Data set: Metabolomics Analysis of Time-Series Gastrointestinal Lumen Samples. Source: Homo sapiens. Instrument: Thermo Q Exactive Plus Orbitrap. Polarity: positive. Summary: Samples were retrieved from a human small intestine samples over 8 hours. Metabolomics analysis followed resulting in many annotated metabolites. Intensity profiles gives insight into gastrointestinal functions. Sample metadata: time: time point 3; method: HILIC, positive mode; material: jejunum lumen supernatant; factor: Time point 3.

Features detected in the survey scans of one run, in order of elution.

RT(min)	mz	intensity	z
9.08	90.0916	6.1e5	-
9.08	146.9808	3.3e5	-
9.08	205.0827	2.8e5	-
9.09	177.0874	1.4e6	-
9.09	214.0315	6.0e5	-
9.09	199.0693	4.9e5	-
9.09	159.0769	4.3e5	-
9.10	203.1510	6.0e5	1
9.10	214.1444	4.2e5	-
9.10	575.2683	2.4e5	-
9.11	72.0810	1.6e6	-
9.11	275.1358	1.1e6	1
9.11	297.1178	1.0e6	1
9.11	291.1566	3.7e5	2
9.11	395.1572	3.6e5	1
9.12	581.3053	1.9e6	1
9.12	603.2875	2.9e5	1
9.12	214.1093	2.4e5	-
9.12	118.0654	2.4e6	-
9.12	580.3149	9.0e5	2
9.13	102.1280	1.3e6	-
9.13	356.1938	5.9e5	1
9.13	133.0611	4.3e5	-
9.13	319.1622	3.0e5	-
9.13	696.3945	2.5e5	1
9.13	402.2470	2.4e5	-
9.14	497.1979	2.2e6	1
9.14	475.2160	1.8e6	1
9.14	249.1087	3.5e5	-
9.14	331.2350	2.4e5	-
9.15	223.0754	1.5e6	1
9.15	343.2350	1.3e6	1
9.15	245.0575	8.7e5	1
9.15	421.1941	4.3e5	1
9.17	248.1248	1.2e6	1
9.17	116.1073	9.5e5	-
9.17	218.1141	9.0e5	-
9.17	240.0962	5.0e5	-
9.17	270.1070	2.9e5	-
9.18	260.1977	1.9e6	1
9.18	434.2257	1.7e6	1
9.18	456.2079	9.4e5	1
9.18	588.2641	7.9e5	1
9.18	610.2461	5.2e5	1
9.18	317.2193	3.2e5	-
9.18	393.1992	2.8e5	-
9.19	506.2347	1.3e6	1
9.19	573.3259	6.1e5	1
9.19	306.1603	3.0e5	-
9.19	242.6300	2.8e5	-
9.20	214.0351	5.8e5	-
9.20	287.1665	4.3e5	2
9.20	86.0966	2.4e5	-
9.20	122.0967	8.2e5	-
9.20	417.2467	6.5e5	1
9.21	115.1233	7.1e5	-
9.21	290.1356	5.4e5	-
9.21	333.1413	4.2e5	-
9.21	355.1235	3.4e5	-
9.22	83.0606	6.5e5	-
9.23	111.0920	2.2e6	-
9.24	77.0388	1.6e6	-
9.24	187.0719	1.4e6	1
9.24	186.0879	1.2e6	1
9.24	347.2300	9.6e5	1
9.24	615.3479	7.6e5	1
9.24	90.0916	7.3e5	-
9.24	308.1776	7.3e5	2
9.24	278.1542	7.0e5	1
9.24	429.1715	3.7e5	-
9.24	74.0989	2.5e5	-
9.24	84.0446	2.5e5	-
9.24	249.1089	2.1e6	1
9.24	207.0982	1.9e6	1
9.24	72.0810	1.8e6	-
9.24	231.0989	6.6e5	-
9.24	488.2841	5.8e5	1
9.24	229.0804	5.0e5	-
9.24	271.0907	4.8e5	-
9.24	353.1442	4.1e5	-
9.24	375.2362	3.1e5	-
9.25	116.1073	8.4e5	-
9.25	331.1622	3.2e5	1
9.26	571.3215	2.2e6	1
9.26	205.0826	1.8e6	1
9.26	286.1644	9.5e5	2
9.27	239.0143	4.0e5	-
9.27	134.1179	3.8e5	-
9.27	394.1709	3.1e5	-
9.27	383.1570	2.7e5	-
9.27	274.1882	2.2e6	1
9.27	372.1888	8.1e5	-
9.27	418.2670	4.8e5	1
9.27	651.3111	2.4e5	2
9.28	118.0654	2.4e6	-
9.28	356.1938	2.1e6	1
9.28	535.2888	5.2e5	1
9.28	462.1940	4.7e5	2
9.28	535.2375	3.3e5	-
9.29	255.1459	2.7e6	1
